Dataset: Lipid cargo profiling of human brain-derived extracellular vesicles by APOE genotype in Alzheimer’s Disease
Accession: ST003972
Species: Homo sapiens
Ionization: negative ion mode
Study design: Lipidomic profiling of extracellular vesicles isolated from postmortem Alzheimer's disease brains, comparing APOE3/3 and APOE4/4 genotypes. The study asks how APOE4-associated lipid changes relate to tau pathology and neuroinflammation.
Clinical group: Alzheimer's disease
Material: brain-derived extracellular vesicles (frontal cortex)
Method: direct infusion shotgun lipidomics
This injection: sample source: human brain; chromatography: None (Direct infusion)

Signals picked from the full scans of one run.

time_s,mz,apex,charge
2,836.930,7.3e4,-
3,860.596,8.7e4,-
3,656.512,9.2e4,-
3,585.436,8.6e4,-
3,842.550,8.6e4,-
4,788.585,8.4e4,-
4,943.431,7.1e4,-
4,757.504,9.1e4,-
4,807.538,7.7e4,-
4,769.573,7.1e4,-
6,854.522,9.2e4,-
7,699.480,9.2e4,-
7,842.550,7.4e4,-
7,868.610,6.9e4,-
8,638.954,8.8e4,-
9,701.496,9.3e4,-
9,805.544,8.7e4,-
9,603.477,7.5e4,-
9,896.494,7.3e4,-
10,828.506,9.1e4,-
10,850.667,8.3e4,-
10,818.630,7.6e4,-
10,832.610,7.3e4,-
10,769.573,7.3e4,-
10,660.555,7.1e4,-
10,843.633,7.7e4,-
10,724.530,7.4e4,-
10,827.522,7.2e4,-
11,653.493,9.1e4,-
11,902.548,8.9e4,-
11,914.505,8.7e4,-
11,909.639,8.4e4,-
11,585.436,6.5e4,-
11,853.509,6.3e4,-
11,870.516,8.8e4,-
11,872.532,8.2e4,-
11,743.489,7.7e4,-
12,658.573,7.5e4,-
13,866.661,8.3e4,-
13,891.926,8.2e4,-
13,627.477,9.1e4,-
14,926.429,8.7e4,-
14,880.612,7.9e4,-
14,691.947,7.6e4,-
14,936.921,6.5e4,-
14,772.523,9.2e4,-
14,918.545,8.4e4,-
14,889.583,7.7e4,-
15,752.560,9.1e4,-
15,826.561,8.8e4,-
15,818.550,8.6e4,-
15,562.316,7.9e4,-
15,726.947,7.3e4,-
16,769.519,6.0e4,-
17,941.923,7.3e4,-
17,859.629,5.3e4,-
17,644.503,5.2e4,-
17,650.369,8.2e4,-
17,693.446,8.1e4,-
17,767.940,7.0e4,-
17,602.177,6.0e4,-
17,708.938,5.8e4,-
18,686.605,9.3e4,-
18,866.660,8.6e4,-
18,876.591,8.0e4,-
18,868.536,8.0e4,-
18,842.549,7.8e4,-
18,799.566,7.4e4,-
18,743.443,7.3e4,-
18,822.635,7.3e4,-
18,699.982,7.2e4,-
18,790.941,6.9e4,-
18,828.579,6.4e4,-
18,750.939,6.3e4,-
18,760.443,5.9e4,-
20,918.545,6.4e4,-
20,610.452,6.2e4,-
21,788.584,6.9e4,-
21,751.530,6.8e4,-
21,912.569,5.8e4,-
21,909.640,8.8e4,-
21,851.565,8.6e4,-
21,818.630,7.1e4,-
21,902.548,7.0e4,-
22,557.322,7.5e4,-
22,781.538,7.3e4,-
24,680.959,7.0e4,-
24,694.476,8.8e4,-
24,943.805,8.5e4,-
24,653.493,7.8e4,-
24,614.529,7.7e4,-
24,647.467,5.7e4,-
25,856.499,6.9e4,-
25,970.924,6.4e4,-
26,921.853,7.1e4,-
26,805.544,6.4e4,-
26,660.555,6.2e4,-
26,723.499,8.6e4,-
26,602.530,6.7e4,-
27,634.950,8.2e4,-
27,867.524,7.9e4,-
27,991.920,7.3e4,-
27,631.509,7.0e4,-
27,711.627,5.8e4,-
27,701.998,8.0e4,-
27,696.375,6.7e4,-
28,743.489,6.8e4,-
28,823.567,7.6e4,-
29,916.523,8.2e4,-
29,828.541,7.2e4,-
29,881.503,6.7e4,-
29,661.549,5.8e4,-
30,763.512,8.4e4,-
30,851.530,8.1e4,-
30,580.363,7.9e4,-
30,711.480,7.4e4,-
30,751.530,7.0e4,-
30,845.613,6.6e4,-
30,870.950,6.3e4,-
30,941.924,6.3e4,-
30,793.560,8.4e4,-
30,827.563,7.4e4,-
30,739.005,7.2e4,-
30,949.567,6.6e4,-
30,601.324,6.0e4,-
31,876.591,8.8e4,-
31,622.374,7.9e4,-
31,926.935,7.8e4,-
31,631.509,6.7e4,-
31,810.494,6.6e4,-
31,693.446,6.2e4,-
31,654.364,6.0e4,-
32,726.946,7.6e4,-
33,552.274,5.9e4,-
33,638.369,5.8e4,-
34,850.667,8.2e4,-
34,653.493,7.5e4,-
34,914.505,7.2e4,-
34,773.555,6.5e4,-
34,652.384,6.3e4,-
34,756.556,5.8e4,-
35,758.935,9.3e4,-
35,674.269,9.0e4,-
35,886.512,9.0e4,-
35,723.982,8.4e4,-
35,846.624,7.4e4,-
35,717.943,7.2e4,-
35,845.538,7.1e4,-
35,828.578,7.1e4,-
35,699.981,6.8e4,-
35,729.565,8.9e4,-
35,860.539,8.2e4,-
35,918.544,6.2e4,-
35,830.630,6.0e4,-
36,819.520,9.3e4,-
36,581.330,8.5e4,-
36,880.611,8.5e4,-
36,842.550,8.4e4,-
36,628.564,8.3e4,-
36,739.005,8.2e4,-
36,588.957,7.9e4,-
36,870.516,7.3e4,-
37,610.452,8.9e4,-
37,709.442,7.5e4,-
37,624.955,7.5e4,-
37,711.480,7.3e4,-
37,634.950,8.8e4,-
37,781.538,7.8e4,-
38,667.946,7.8e4,-
38,676.949,7.1e4,-
39,737.998,7.7e4,-
39,698.605,7.2e4,-
39,614.529,6.3e4,-
40,650.369,9.1e4,-
40,856.499,7.8e4,-
40,874.676,5.4e4,-
40,860.596,7.5e4,-
41,659.540,7.4e4,-
41,728.526,7.9e4,-
42,619.919,8.9e4,-
42,769.572,8.6e4,-
42,815.529,7.7e4,-
42,660.555,7.7e4,-
42,658.574,6.8e4,-
42,727.530,6.6e4,-
42,896.494,6.3e4,-
42,784.514,9.1e4,-
42,674.269,8.7e4,-
42,881.502,8.4e4,-
42,608.321,8.0e4,-
42,916.522,7.4e4,-
42,845.613,6.4e4,-
42,711.982,6.3e4,-
42,827.494,5.4e4,-
43,743.488,7.9e4,-
43,603.477,7.6e4,-
43,670.944,7.1e4,-
43,620.358,6.5e4,-
43,902.549,6.4e4,-
43,886.925,6.2e4,-
44,773.555,6.4e4,-
44,638.369,6.2e4,-
44,827.564,5.8e4,-
45,751.530,6.5e4,-
45,868.536,6.4e4,-
47,737.998,7.2e4,-
48,643.449,6.7e4,-
48,826.561,8.4e4,-
48,557.322,8.1e4,-
49,720.861,6.4e4,-
49,711.480,7.3e4,-
49,654.364,6.5e4,-
50,856.499,7.7e4,-
50,696.374,7.2e4,-
50,779.522,6.8e4,-
50,880.612,6.4e4,-
50,810.494,6.1e4,-
50,909.642,5.6e4,-
50,678.364,5.9e4,-
50,676.384,5.2e4,-
51,770.938,8.5e4,-
51,947.515,8.4e4,-
51,624.955,7.8e4,-
51,658.573,6.9e4,-
51,811.571,6.3e4,-
51,866.660,5.6e4,-
51,728.526,9.3e4,-
51,622.373,8.8e4,-
51,818.629,8.2e4,-
51,736.406,8.1e4,-
51,931.640,7.9e4,-
51,851.529,7.0e4,-
51,881.502,7.0e4,-
51,835.648,6.6e4,-
51,828.540,6.5e4,-
51,674.368,6.3e4,-
52,580.363,8.3e4,-
52,594.380,8.1e4,-
52,694.476,8.1e4,-
52,853.509,7.0e4,-
52,653.493,6.9e4,-
52,562.316,6.9e4,-
52,828.505,5.9e4,-
52,851.565,6.9e4,-
52,580.965,6.6e4,-
53,668.380,7.1e4,-
53,743.488,6.7e4,-
53,870.552,6.4e4,-
53,610.452,5.4e4,-
54,584.953,9.2e4,-
54,567.951,7.7e4,-
54,968.946,7.7e4,-
54,872.568,6.2e4,-
54,602.177,5.7e4,-
54,723.480,9.1e4,-
55,845.538,7.0e4,-
55,836.947,6.6e4,-
55,841.537,6.3e4,-
55,634.337,8.3e4,-
55,868.536,8.1e4,-
55,960.938,7.0e4,-
55,614.529,6.1e4,-
55,671.596,5.7e4,-
56,737.998,8.1e4,-
56,751.530,7.3e4,-
56,890.687,6.8e4,-
56,902.547,6.7e4,-
56,850.667,8.7e4,-
56,729.565,8.6e4,-
56,690.946,7.8e4,-
56,711.627,6.4e4,-
56,652.384,6.3e4,-
56,769.573,6.0e4,-
57,752.559,8.2e4,-
57,860.535,8.1e4,-
57,828.579,7.9e4,-
57,781.538,7.5e4,-
57,830.554,7.0e4,-
57,655.564,6.0e4,-
59,880.612,8.1e4,-
59,758.935,9.0e4,-
59,868.609,8.5e4,-
59,728.526,8.0e4,-
59,740.539,7.9e4,-
59,947.516,7.1e4,-
59,912.570,6.8e4,-
59,740.524,6.7e4,-
59,584.953,6.3e4,-
59,986.920,5.9e4,-
59,761.554,5.9e4,-
59,949.568,5.7e4,-
60,795.520,9.0e4,-
60,878.669,8.9e4,-
60,557.322,8.5e4,-
60,739.005,8.1e4,-
60,583.288,7.3e4,-
60,699.981,6.9e4,-
60,654.364,5.3e4,-
61,788.583,6.4e4,-
61,723.480,7.8e4,-
61,743.488,7.5e4,-
62,896.493,7.2e4,-
63,601.324,6.8e4,-
63,668.380,8.3e4,-
63,760.950,7.8e4,-
63,620.946,5.4e4,-
64,942.928,7.8e4,-
64,858.930,7.0e4,-
64,586.269,5.5e4,-
65,694.476,8.9e4,-
65,696.374,7.1e4,-
65,728.527,6.2e4,-
65,818.629,6.0e4,-
65,740.539,5.7e4,-
65,914.506,8.4e4,-
65,908.927,8.3e4,-
65,622.373,7.8e4,-
65,773.554,7.3e4,-
66,881.502,8.2e4,-
66,676.949,5.9e4,-
66,560.592,5.4e4,-
67,606.379,5.3e4,-
67,584.953,5.0e4,-
69,736.406,8.2e4,-
70,711.982,8.5e4,-
70,571.498,7.7e4,-
70,638.368,6.8e4,-
70,726.947,6.1e4,-
70,575.949,8.8e4,-
70,701.997,7.2e4,-
70,880.611,6.8e4,-
72,916.522,8.8e4,-
72,751.529,8.4e4,-
72,868.953,6.8e4,-
72,823.566,5.9e4,-
72,763.511,8.1e4,-
72,845.539,7.4e4,-
72,661.548,7.3e4,-
72,899.512,7.0e4,-
72,860.657,6.0e4,-
72,912.570,5.7e4,-
73,728.526,9.2e4,-
73,671.596,6.2e4,-
73,755.543,9.3e4,-
73,752.560,9.2e4,-
73,793.560,8.8e4,-
73,850.667,8.5e4,-
73,890.688,8.4e4,-
73,739.005,8.3e4,1
73,854.521,8.1e4,-
73,838.597,7.8e4,-
73,658.573,7.8e4,-
73,772.522,7.7e4,-
73,838.525,6.8e4,-
73,614.529,6.8e4,-
73,620.358,6.5e4,-
73,879.672,5.2e4,-
74,723.480,8.2e4,-
74,908.927,7.8e4,-
74,701.495,6.9e4,-
74,653.493,6.8e4,-
74,570.466,6.5e4,-
74,835.648,8.1e4,-
74,559.288,6.3e4,-
75,830.554,8.3e4,-
75,909.643,6.8e4,-
75,860.539,6.7e4,-
75,773.554,6.4e4,-
75,619.290,6.1e4,-
75,668.379,7.7e4,-
75,889.581,7.1e4,-
75,853.848,7.0e4,-
76,878.669,8.9e4,-
76,912.569,7.0e4,-
76,652.384,6.6e4,-
76,867.522,6.0e4,-
76,585.436,5.8e4,-
76,678.363,5.3e4,-
76,776.438,7.5e4,-
76,736.406,6.8e4,-
76,602.177,6.4e4,-
77,723.982,8.8e4,-
77,659.539,8.2e4,-
77,872.533,5.8e4,-
77,889.584,8.1e4,-
77,988.847,7.5e4,-
77,692.379,6.9e4,-
77,876.590,6.3e4,-
77,870.625,6.2e4,-
77,745.523,5.8e4,-
78,671.596,6.4e4,-
78,699.480,8.5e4,-
78,886.510,8.5e4,-
78,822.635,8.1e4,-
78,833.649,8.0e4,-
78,886.655,7.5e4,-
78,823.566,6.7e4,-
78,600.533,6.7e4,-
78,759.942,6.4e4,-
78,881.502,6.3e4,-
